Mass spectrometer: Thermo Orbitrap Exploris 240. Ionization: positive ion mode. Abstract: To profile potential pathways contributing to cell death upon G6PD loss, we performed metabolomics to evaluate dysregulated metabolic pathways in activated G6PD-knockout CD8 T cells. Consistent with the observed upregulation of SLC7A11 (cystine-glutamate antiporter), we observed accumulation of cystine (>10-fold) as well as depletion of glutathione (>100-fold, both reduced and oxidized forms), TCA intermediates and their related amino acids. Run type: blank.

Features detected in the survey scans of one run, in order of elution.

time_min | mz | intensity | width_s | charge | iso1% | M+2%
5.29 | 500.889 | 2.1e4 | 153 | - | - | -
5.29 | 227.163 | 1.3e4 | 19 | - | - | -
5.29 | 200.184 | 1.3e4 | 166 | - | - | -
5.29 | 424.923 | 9.7e3 | 23 | - | - | -
5.32 | 504.861 | 2.7e4 | 166 | - | - | -
5.32 | 246.206 | 1.5e4 | 19 | - | - | -
5.32 | 233.174 | 1.4e4 | 126 | - | - | -
5.32 | 195.128 | 1.3e4 | 11 | - | - | -
5.32 | 188.122 | 1.2e4 | 25 | - | - | -
5.32 | 181.133 | 1.1e4 | 14 | - | - | -
5.32 | 898.609 | 1.1e4 | 46 | - | - | -
5.32 | 191.081 | 1.0e4 | 25 | - | - | -
5.34 | 338.884 | 2.2e4 | 169 | - | - | -
5.34 | 390.964 | 2.0e4 | 136 | - | - | -
5.34 | 249.206 | 1.9e4 | 163 | - | - | -
5.34 | 161.133 | 1.6e4 | 166 | - | - | -
5.34 | 180.159 | 1.6e4 | 163 | - | - | -
5.34 | 203.188 | 1.4e4 | 6 | - | - | -
5.34 | 758.220 | 1.3e4 | 24 | - | - | -
5.34 | 235.153 | 1.2e4 | 35 | - | - | -
5.34 | 324.907 | 1.2e4 | 150 | - | - | -
5.34 | 187.132 | 1.1e4 | 19 | - | - | -
5.34 | 165.112 | 1.1e4 | 83 | - | - | -
5.34 | 488.324 | 1.1e4 | 19 | - | - | -
5.34 | 157.133 | 1.0e4 | 23 | - | - | -
5.37 | 119.128 | 3.7e4 | 8 | - | - | -
5.37 | 592.372 | 2.9e4 | 77 | - | - | -
5.37 | 504.319 | 2.7e4 | 66 | - | - | -
5.37 | 548.344 | 2.1e4 | 20 | - | - | -
5.37 | 149.117 | 1.7e4 | 175 | - | - | -
5.37 | 473.897 | 1.7e4 | 133 | - | - | -
5.37 | 698.255 | 1.5e4 | 134 | - | - | -
5.37 | 724.509 | 1.4e4 | 17 | - | - | -
5.37 | 415.324 | 1.3e4 | 98 | - | - | -
5.37 | 490.389 | 1.3e4 | 145 | - | - | -
5.37 | 258.242 | 1.2e4 | 70 | - | - | -
5.37 | 600.847 | 1.2e4 | 9 | - | - | -
5.37 | 144.065 | 1.2e4 | 73 | - | - | -
5.37 | 261.242 | 1.2e4 | 129 | - | - | -
5.37 | 133.105 | 1.2e4 | 92 | - | - | -
